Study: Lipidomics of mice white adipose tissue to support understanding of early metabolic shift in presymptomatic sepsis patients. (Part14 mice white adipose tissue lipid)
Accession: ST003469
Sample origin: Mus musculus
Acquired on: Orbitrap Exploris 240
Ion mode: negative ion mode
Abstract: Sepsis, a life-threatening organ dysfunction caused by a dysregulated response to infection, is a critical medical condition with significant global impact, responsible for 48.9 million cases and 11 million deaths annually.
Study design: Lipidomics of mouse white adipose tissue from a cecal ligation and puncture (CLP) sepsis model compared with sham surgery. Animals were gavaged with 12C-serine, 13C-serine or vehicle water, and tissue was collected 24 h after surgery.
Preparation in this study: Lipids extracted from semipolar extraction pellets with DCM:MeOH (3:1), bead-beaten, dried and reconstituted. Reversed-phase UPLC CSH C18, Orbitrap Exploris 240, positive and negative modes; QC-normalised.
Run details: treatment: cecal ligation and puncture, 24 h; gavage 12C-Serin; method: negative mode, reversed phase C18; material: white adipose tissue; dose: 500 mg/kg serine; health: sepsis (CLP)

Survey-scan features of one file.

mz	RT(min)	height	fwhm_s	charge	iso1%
223.028	15.44	7.8e5	4	-	-
1449.980	15.48	2.7e5	5	1	82
223.028	15.60	6.2e5	5	-	-
1451.995	15.70	1.2e5	5	1	90
223.028	15.89	5.2e5	5	-	-
299.002	15.95	1.2e5	86	-	-
261.892	16.17	3.5e5	259	-	-
221.842	16.17	2.5e5	15	-	-
210.950	16.17	1.6e5	10	-	-
229.874	16.17	1.2e5	11	-	-
207.837	16.19	4.9e5	12	-	-
205.840	16.19	4.6e5	13	-	-
219.845	16.19	3.6e5	20	-	-
221.025	16.19	3.0e5	10	1	8
229.921	16.19	2.9e5	13	-	-
215.868	16.19	2.8e5	69	-	-
239.949	16.19	2.5e5	11	-	-
221.889	16.19	1.9e5	11	-	-
493.242	16.19	1.3e5	44	-	-
205.988	16.19	1.3e5	13	-	-
239.903	16.19	1.2e5	9	-	-
299.866	16.19	1.2e5	109	-	-
256.955	16.19	1.1e5	10	-	-
226.966	16.20	2.7e5	13	1	14
263.889	16.20	2.2e5	292	-	-
219.892	16.20	2.0e5	10	-	-
297.869	16.20	1.3e5	83	-	-
362.941	16.41	1.5e5	200	-	-
294.953	16.42	1.8e5	34	-	-
209.834	16.43	1.6e5	9	-	-
308.907	16.44	1.2e5	34	-	-
231.918	16.45	2.0e5	34	-	-
491.359	16.45	1.8e5	35	-	-
217.866	16.45	1.7e5	48	-	-
271.921	16.45	1.3e5	118	-	-
502.138	16.52	2.0e5	321	1	32
377.273	18.54	1.3e5	292	-	-
494.106	18.58	1.2e5	189	-	-
504.135	19.02	1.4e5	301	-	-
492.109	19.13	1.2e5	191	-	-
421.226	19.13	1.2e5	335	-	-
303.939	19.43	1.4e5	253	-	-
512.166	19.69	1.1e5	333	-	-
394.890	20.10	1.1e5	3	-	-
401.925	20.12	1.6e5	162	-	-
557.834	20.14	1.3e5	3	-	-
299.919	20.32	1.1e5	167	-	-
469.913	20.37	1.5e5	92	-	-
265.951	20.55	1.9e5	191	-	-
238.932	20.72	2.7e5	221	-	-
212.911	20.74	1.3e5	144	-	-
333.938	20.77	2.2e5	190	-	-
537.901	20.93	1.3e5	101	-	-
306.919	20.97	3.6e5	115	-	-
374.906	20.97	2.1e5	122	-	-
646.856	20.97	2.1e5	37	-	-
442.894	20.99	2.1e5	112	-	-
782.831	20.99	1.6e5	6	-	-
605.888	20.99	1.2e5	91	-	-
510.881	21.00	2.3e5	104	-	-
217.866	21.00	2.1e5	4	-	-
714.843	21.00	1.5e5	10	-	-
435.894	21.00	1.2e5	119	-	-
371.901	21.01	5.2e5	7	-	-
439.888	21.01	4.6e5	7	-	-
507.876	21.01	3.3e5	7	-	-
643.850	21.01	2.9e5	6	-	-
711.837	21.01	2.8e5	6	-	-
575.862	21.01	2.6e5	5	-	-
578.869	21.01	2.5e5	9	-	-
779.825	21.01	1.9e5	7	-	-
556.816	21.01	1.5e5	9	-	-
624.804	21.01	1.5e5	7	-	-
488.828	21.01	1.4e5	12	-	-
893.806	21.01	1.2e5	6	-	-
692.790	21.01	1.2e5	5	-	-
915.800	21.01	1.2e5	6	-	-
656.885	21.02	7.2e5	6	1	12
724.872	21.02	5.4e5	6	1	11
792.859	21.02	3.9e5	5	1	22
203.087	21.02	2.8e5	11	-	-
420.841	21.02	2.7e5	11	-	-
860.847	21.02	2.4e5	5	-	-
928.835	21.02	2.0e5	5	-	-
838.852	21.02	1.6e5	5	1	36
944.808	21.02	1.4e5	5	-	-
824.808	21.02	1.3e5	7	1	83
850.818	21.02	1.3e5	6	-	-
847.812	21.02	1.2e5	6	-	-
727.812	21.02	1.2e5	7	-	-
906.841	21.02	1.1e5	4	-	-
588.897	21.03	1.1e6	6	1	9
294.953	21.03	8.1e5	9	1	18
582.880	21.03	5.4e5	7	1	16
604.871	21.03	4.4e5	6	-	-
566.903	21.03	3.8e5	7	1	22
786.841	21.03	3.7e5	6	1	18
430.928	21.03	3.6e5	7	1	31
672.858	21.03	3.3e5	5	-	-
634.890	21.03	3.3e5	7	1	27
536.884	21.03	3.2e5	6	-	-
498.915	21.03	3.1e5	7	1	21
808.833	21.03	2.8e5	5	-	-
702.877	21.03	2.8e5	5	1	18
854.828	21.03	2.5e5	5	1	29
770.865	21.03	2.4e5	5	1	24
343.995	21.03	2.2e5	46	-	-
922.816	21.03	1.9e5	6	-	-
876.821	21.03	1.8e5	6	1	27
990.804	21.03	1.8e5	4	-	-
734.828	21.03	1.6e5	8	1	31
332.922	21.03	1.5e5	6	-	-
870.804	21.03	1.4e5	6	1	47
757.832	21.03	1.3e5	5	1	54
832.835	21.03	1.3e5	5	1	28
400.909	21.03	1.3e5	7	-	-
996.821	21.03	1.2e5	5	-	-
662.834	21.03	1.2e5	7	-	-
226.966	21.04	8.6e5	11	1	13
378.918	21.04	6.1e5	13	-	-
514.893	21.04	4.9e5	9	-	-
446.905	21.04	4.4e5	9	-	-
650.867	21.04	4.3e5	8	1	14
718.854	21.04	4.2e5	6	1	19
740.846	21.04	3.0e5	5	-	-
468.897	21.04	2.6e5	6	-	-
503.881	21.04	1.7e5	13	-	-
598.854	21.04	1.7e5	8	-	-
802.816	21.04	1.6e5	7	1	37
696.860	21.04	1.5e5	9	1	29
560.886	21.04	1.4e5	13	1	39
620.845	21.04	1.2e5	3	-	-
310.931	21.05	4.1e5	17	-	-
367.906	21.05	3.0e5	128	-	-
628.873	21.05	1.5e5	9	1	27
848.812	21.05	1.2e5	7	-	-
666.841	21.06	1.9e5	7	-	-
254.917	21.06	1.4e5	8	-	-
500.784	21.07	1.9e5	3	-	-
410.812	21.07	1.4e5	14	-	-
352.853	21.07	1.3e5	12	-	-
780.825	21.07	1.3e5	9	-	-
644.850	21.11	1.8e5	13	-	-
205.988	21.12	1.5e5	28	-	-
712.838	21.12	1.4e5	15	-	-
424.911	21.13	1.6e5	19	-	-
492.898	21.15	1.2e5	14	-	-
272.959	21.16	1.3e5	25	-	-
576.863	21.17	2.3e5	17	-	-
242.943	21.18	5.2e5	27	-	-
508.876	21.21	2.5e5	21	-	-
554.869	21.21	1.2e5	22	-	-
706.821	21.22	1.1e5	15	-	-
638.834	21.26	2.0e5	22	-	-
241.947	21.35	1.5e5	15	-	-
352.853	21.35	1.3e5	6	-	-
352.854	21.62	3.0e5	3	-	-
